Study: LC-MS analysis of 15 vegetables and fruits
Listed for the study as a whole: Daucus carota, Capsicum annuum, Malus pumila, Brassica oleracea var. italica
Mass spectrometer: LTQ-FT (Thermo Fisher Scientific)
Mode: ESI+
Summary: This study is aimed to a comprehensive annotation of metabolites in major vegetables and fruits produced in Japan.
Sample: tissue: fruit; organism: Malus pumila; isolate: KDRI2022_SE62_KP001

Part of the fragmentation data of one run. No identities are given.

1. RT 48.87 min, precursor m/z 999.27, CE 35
| m/z | rel. int. |
|---|---|
| 281.06 | 45 |
| 419.28 | 28 |
| 426.94 | 34 |
| 447.44 | 22 |
| 547.45 | 30 |
| 551.38 | 53 |
| 589.36 | 100 |
| 614.39 | 33 |
| 709.21 | 67 |
| 783.11 | 60 |
| 793.31 | 84 |
| 828.97 | 50 |
| 864.67 | 51 |
| 937.64 | 16 |
| 955.87 | 81 |
| 962.58 | 45 |

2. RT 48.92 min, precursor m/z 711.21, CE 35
| m/z | rel. int. |
|---|---|
| 255.10 | 5 |
| 259.13 | 5 |
| 283.13 | 23 |
| 291.09 | 6 |
| 301.03 | 94 |
| 421.08 | 100 |
| 541.26 | 3 |
| 559.11 | 4 |
| 579.17 | 7 |

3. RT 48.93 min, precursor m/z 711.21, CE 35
| m/z | rel. int. |
|---|---|
| 255.05 | 4 |
| 259.17 | 3 |
| 283.14 | 14 |
| 284.12 | 3 |
| 290.94 | 6 |
| 301.03 | 97 |
| 302.14 | 19 |
| 421.05 | 100 |
| 422.14 | 45 |
| 541.29 | 4 |
| 559.18 | 8 |
| 579.15 | 5 |
| 591.11 | 4 |

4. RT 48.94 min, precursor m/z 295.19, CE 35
| m/z | rel. int. |
|---|---|
| 265.15 | 100 |
| 277.09 | 12 |

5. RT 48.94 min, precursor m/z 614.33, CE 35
| m/z | rel. int. |
|---|---|
| 248.85 | 36 |
| 256.21 | 15 |
| 280.37 | 22 |
| 286.55 | 9 |
| 313.34 | 25 |
| 314.99 | 21 |
| 315.81 | 19 |
| 325.19 | 28 |
| 331.43 | 16 |
| 345.99 | 36 |
| 358.19 | 9 |
| 371.30 | 46 |
| 405.14 | 17 |
| 416.40 | 25 |
| 448.16 | 52 |
| 451.66 | 28 |
| 456.30 | 38 |
| 462.02 | 31 |
| 463.03 | 60 |
| 469.22 | 35 |
| 470.48 | 20 |
| 473.51 | 12 |
| 504.34 | 63 |
| 506.22 | 9 |
| 524.22 | 25 |
| 538.28 | 38 |
| 555.28 | 33 |
| 567.32 | 100 |
| 576.77 | 28 |
| 578.24 | 14 |
| 579.13 | 43 |
| 595.43 | 16 |
| 596.24 | 81 |
| 597.16 | 35 |
| 605.16 | 28 |
| 614.03 | 64 |

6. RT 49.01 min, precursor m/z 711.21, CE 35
| m/z | rel. int. |
|---|---|
| 255.10 | 3 |
| 259.14 | 5 |
| 283.08 | 14 |
| 291.08 | 6 |
| 301.04 | 85 |
| 302.09 | 16 |
| 421.06 | 100 |
| 422.06 | 29 |
| 559.25 | 6 |
| 591.04 | 3 |

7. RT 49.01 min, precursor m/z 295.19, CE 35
| m/z | rel. int. |
|---|---|
| 265.14 | 100 |
| 277.15 | 9 |

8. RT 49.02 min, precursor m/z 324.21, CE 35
| m/z | rel. int. |
|---|---|
| 212.15 | 3 |
| 268.14 | 100 |

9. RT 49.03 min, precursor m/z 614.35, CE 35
| m/z | rel. int. |
|---|---|
| 220.55 | 30 |
| 265.41 | 12 |
| 268.34 | 21 |
| 284.36 | 22 |
| 287.07 | 38 |
| 306.45 | 18 |
| 307.37 | 31 |
| 313.19 | 21 |
| 322.91 | 21 |
| 329.31 | 30 |
| 349.47 | 12 |
| 358.01 | 15 |
| 373.42 | 38 |
| 380.13 | 20 |
| 392.50 | 21 |
| 403.44 | 23 |
| 415.14 | 18 |
| 432.59 | 20 |
| 439.33 | 23 |
| 442.51 | 17 |
| 447.32 | 14 |
| 453.32 | 17 |
| 455.36 | 53 |
| 462.03 | 72 |
| 469.60 | 18 |
| 494.12 | 55 |
| 494.90 | 40 |
| 518.03 | 17 |
| 553.90 | 12 |
| 554.78 | 34 |
| 569.59 | 12 |
| 572.89 | 26 |
| 578.52 | 12 |
| 591.42 | 24 |
| 596.21 | 76 |
| 604.97 | 100 |

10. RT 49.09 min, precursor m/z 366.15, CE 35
| m/z | rel. int. |
|---|---|
| 146.96 | 3 |
| 202.01 | 100 |
| 276.97 | 3 |

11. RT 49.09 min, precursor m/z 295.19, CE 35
| m/z | rel. int. |
|---|---|
| 265.16 | 100 |
| 277.13 | 13 |

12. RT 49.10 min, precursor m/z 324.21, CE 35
| m/z | rel. int. |
|---|---|
| 212.09 | 4 |
| 268.15 | 100 |

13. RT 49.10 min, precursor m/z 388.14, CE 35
| m/z | rel. int. |
|---|---|
| 224.15 | 3 |
| 242.09 | 5 |
| 299.08 | 100 |
| 370.13 | 67 |
| 371.15 | 5 |

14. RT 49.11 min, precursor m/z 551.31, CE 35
| m/z | rel. int. |
|---|---|
| 203.39 | 21 |
| 221.01 | 23 |
| 237.77 | 9 |
| 239.17 | 100 |
| 240.17 | 25 |
| 308.68 | 9 |
| 312.80 | 9 |
| 338.31 | 13 |
| 353.24 | 11 |
| 363.99 | 11 |
| 382.72 | 13 |
| 386.88 | 11 |
| 390.50 | 9 |
| 401.34 | 14 |
| 405.44 | 18 |
| 419.08 | 46 |
| 435.15 | 15 |
| 438.47 | 17 |
| 451.45 | 9 |
| 477.27 | 32 |
| 477.93 | 26 |
| 482.78 | 23 |
| 484.32 | 27 |
| 486.45 | 36 |
| 500.69 | 32 |
| 502.47 | 17 |
| 505.30 | 15 |
| 507.70 | 38 |
| 509.86 | 9 |
| 514.39 | 16 |
| 515.33 | 21 |
| 516.41 | 14 |
| 524.26 | 13 |
| 532.63 | 43 |
| 533.32 | 89 |
| 541.64 | 30 |

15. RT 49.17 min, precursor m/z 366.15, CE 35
| m/z | rel. int. |
|---|---|
| 146.93 | 3 |
| 202.06 | 100 |

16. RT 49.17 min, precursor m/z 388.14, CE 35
| m/z | rel. int. |
|---|---|
| 224.09 | 3 |
| 242.07 | 5 |
| 299.11 | 100 |
| 317.18 | 4 |
| 370.17 | 61 |

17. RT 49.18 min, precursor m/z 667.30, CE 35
| m/z | rel. int. |
|---|---|
| 452.25 | 12 |
| 496.07 | 8 |
| 510.29 | 10 |
| 591.29 | 4 |
| 617.27 | 10 |
| 635.28 | 100 |

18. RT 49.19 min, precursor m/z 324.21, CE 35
| m/z | rel. int. |
|---|---|
| 212.11 | 4 |
| 268.13 | 100 |

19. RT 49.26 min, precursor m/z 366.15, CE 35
| m/z | rel. int. |
|---|---|
| 147.00 | 4 |
| 202.06 | 100 |

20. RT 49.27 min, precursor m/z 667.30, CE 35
| m/z | rel. int. |
|---|---|
| 452.33 | 13 |
| 478.22 | 4 |
| 496.14 | 7 |
| 510.19 | 10 |
| 617.30 | 10 |
| 635.24 | 100 |

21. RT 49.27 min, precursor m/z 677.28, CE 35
| m/z | rel. int. |
|---|---|
| 371.22 | 3 |
| 401.30 | 7 |
| 464.38 | 15 |
| 490.24 | 12 |
| 508.13 | 8 |
| 521.74 | 13 |
| 522.34 | 74 |
| 523.47 | 5 |
| 524.30 | 6 |
| 611.35 | 9 |
| 629.31 | 19 |
| 643.31 | 59 |
| 647.36 | 100 |
| 661.33 | 14 |

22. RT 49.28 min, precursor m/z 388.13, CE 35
| m/z | rel. int. |
|---|---|
| 224.00 | 4 |
| 242.18 | 6 |
| 299.05 | 100 |
| 317.08 | 3 |
| 369.48 | 6 |
| 370.29 | 58 |
| 371.24 | 3 |

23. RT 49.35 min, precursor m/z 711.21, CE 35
| m/z | rel. int. |
|---|---|
| 255.12 | 5 |
| 259.12 | 12 |
| 271.09 | 8 |
| 283.03 | 21 |
| 287.12 | 6 |
| 299.01 | 4 |
| 301.05 | 65 |
| 379.20 | 45 |
| 391.22 | 4 |
| 403.05 | 6 |
| 407.08 | 14 |
| 411.23 | 22 |
| 421.13 | 93 |
| 433.05 | 4 |
| 435.14 | 5 |
| 439.12 | 52 |
| 451.12 | 6 |
| 541.16 | 34 |
| 555.19 | 4 |
| 559.17 | 100 |
| 571.12 | 3 |
| 573.13 | 14 |
| 579.18 | 5 |
| 591.04 | 21 |
| 658.63 | 3 |
| 692.93 | 6 |

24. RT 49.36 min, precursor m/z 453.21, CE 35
| m/z | rel. int. |
|---|---|
| 273.16 | 3 |
| 291.21 | 100 |
| 391.23 | 39 |
| 409.30 | 25 |
| 435.34 | 5 |

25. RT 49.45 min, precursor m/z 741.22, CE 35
| m/z | rel. int. |
|---|---|
| 255.14 | 8 |
| 283.13 | 22 |
| 301.07 | 86 |
| 409.21 | 4 |
| 450.99 | 100 |
| 591.12 | 4 |
| 723.26 | 4 |

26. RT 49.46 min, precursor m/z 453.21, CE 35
| m/z | rel. int. |
|---|---|
| 291.13 | 100 |
| 391.22 | 10 |
| 409.31 | 9 |

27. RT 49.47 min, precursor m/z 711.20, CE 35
| m/z | rel. int. |
|---|---|
| 255.04 | 5 |
| 259.06 | 17 |
| 271.12 | 4 |
| 283.15 | 18 |
| 301.04 | 45 |
| 379.15 | 26 |
| 391.19 | 5 |
| 403.16 | 5 |
| 407.12 | 15 |
| 411.09 | 24 |
| 421.19 | 73 |
| 433.14 | 6 |
| 435.31 | 8 |
| 439.03 | 47 |
| 451.20 | 6 |
| 541.14 | 44 |
| 555.32 | 3 |
| 559.13 | 100 |
| 571.07 | 3 |
| 573.15 | 10 |
| 579.18 | 8 |
| 591.03 | 21 |
| 621.30 | 4 |
| 693.28 | 12 |

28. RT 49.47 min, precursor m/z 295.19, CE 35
| m/z | rel. int. |
|---|---|
| 195.12 | 4 |
| 223.09 | 100 |
| 237.12 | 4 |
| 265.18 | 6 |
| 277.09 | 40 |

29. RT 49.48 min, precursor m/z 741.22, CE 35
| m/z | rel. int. |
|---|---|
| 255.21 | 7 |
| 283.11 | 14 |
| 284.10 | 4 |
| 301.02 | 100 |
| 302.10 | 23 |
| 450.99 | 88 |
| 452.10 | 52 |
| 453.01 | 3 |
| 579.44 | 3 |
| 580.13 | 3 |
| 589.06 | 6 |
| 590.22 | 6 |
| 724.26 | 6 |

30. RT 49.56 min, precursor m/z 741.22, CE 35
| m/z | rel. int. |
|---|---|
| 255.04 | 5 |
| 283.16 | 15 |
| 301.02 | 90 |
| 451.03 | 100 |
| 571.30 | 3 |
| 579.05 | 4 |
| 589.18 | 6 |
| 590.21 | 3 |
| 722.64 | 4 |

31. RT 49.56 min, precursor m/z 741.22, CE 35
| m/z | rel. int. |
|---|---|
| 255.18 | 5 |
| 283.05 | 15 |
| 284.18 | 5 |
| 301.06 | 95 |
| 302.15 | 31 |
| 438.77 | 4 |
| 451.04 | 100 |
| 452.09 | 39 |
| 571.15 | 5 |
| 590.31 | 7 |
| 723.81 | 6 |

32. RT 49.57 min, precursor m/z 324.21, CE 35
| m/z | rel. int. |
|---|---|
| 212.01 | 3 |
| 268.14 | 100 |

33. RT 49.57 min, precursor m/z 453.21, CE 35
| m/z | rel. int. |
|---|---|
| 291.24 | 100 |
| 391.30 | 12 |
| 409.38 | 7 |
| 435.26 | 5 |

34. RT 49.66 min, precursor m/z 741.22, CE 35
| m/z | rel. int. |
|---|---|
| 255.12 | 4 |
| 283.09 | 16 |
| 301.11 | 75 |
| 451.04 | 100 |
| 579.06 | 3 |
| 589.19 | 5 |
| 723.14 | 3 |

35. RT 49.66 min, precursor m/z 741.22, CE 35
| m/z | rel. int. |
|---|---|
| 255.17 | 4 |
| 283.15 | 19 |
| 284.16 | 3 |
| 301.04 | 96 |
| 302.13 | 23 |
| 411.45 | 3 |
| 451.02 | 100 |
| 452.10 | 48 |
| 452.97 | 3 |
| 589.17 | 3 |
| 590.27 | 9 |

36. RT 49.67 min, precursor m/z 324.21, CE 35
| m/z | rel. int. |
|---|---|
| 212.01 | 3 |
| 268.12 | 100 |

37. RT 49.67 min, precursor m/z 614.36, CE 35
| m/z | rel. int. |
|---|---|
| 220.93 | 12 |
| 237.31 | 8 |
| 266.97 | 8 |
| 290.22 | 16 |
| 308.52 | 10 |
| 310.14 | 28 |
| 318.69 | 8 |
| 333.48 | 14 |
| 349.42 | 5 |
| 350.38 | 31 |
| 359.06 | 12 |
| 371.99 | 15 |
| 382.52 | 17 |
| 415.41 | 8 |
| 422.20 | 8 |
| 426.26 | 8 |
| 436.48 | 13 |
| 449.14 | 11 |
| 452.14 | 44 |
| 456.92 | 9 |
| 466.47 | 10 |
| 482.36 | 9 |
| 505.70 | 12 |
| 509.48 | 10 |
| 517.58 | 10 |
| 522.95 | 7 |
| 524.03 | 18 |
| 556.36 | 13 |
| 561.18 | 6 |
| 568.07 | 14 |
| 577.84 | 16 |
| 578.44 | 27 |
| 590.50 | 24 |
| 594.07 | 7 |
| 596.17 | 100 |
| 597.25 | 16 |

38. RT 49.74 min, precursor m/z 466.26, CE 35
| m/z | rel. int. |
|---|---|
| 163.11 | 3 |
| 222.75 | 4 |
| 241.18 | 4 |
| 258.92 | 17 |
| 281.16 | 4 |
| 295.01 | 100 |
| 312.40 | 27 |
| 313.09 | 16 |
| 315.00 | 7 |
| 317.18 | 79 |
| 362.36 | 3 |
| 364.26 | 3 |
| 368.77 | 5 |
| 425.00 | 4 |
| 448.66 | 28 |

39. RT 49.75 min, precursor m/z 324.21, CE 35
| m/z | rel. int. |
|---|---|
| 268.12 | 100 |

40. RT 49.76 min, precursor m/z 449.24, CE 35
| m/z | rel. int. |
|---|---|
| 134.99 | 4 |
| 156.89 | 8 |
| 192.86 | 5 |
| 208.12 | 12 |
| 215.11 | 6 |
| 233.36 | 6 |
| 241.31 | 4 |
| 251.06 | 5 |
| 252.26 | 6 |
| 267.07 | 5 |
| 270.23 | 8 |
| 286.98 | 100 |
| 293.48 | 9 |
| 295.27 | 9 |
| 298.73 | 7 |
| 301.53 | 5 |
| 303.17 | 25 |
| 317.13 | 90 |
| 320.45 | 5 |
| 329.56 | 5 |
| 339.33 | 13 |
| 341.25 | 4 |
| 342.42 | 10 |
| 344.93 | 5 |
| 368.81 | 9 |
| 375.95 | 6 |
| 385.07 | 4 |
| 405.24 | 8 |
| 406.34 | 7 |
| 429.58 | 4 |
| 431.16 | 37 |
| 432.36 | 12 |
| 449.36 | 3 |
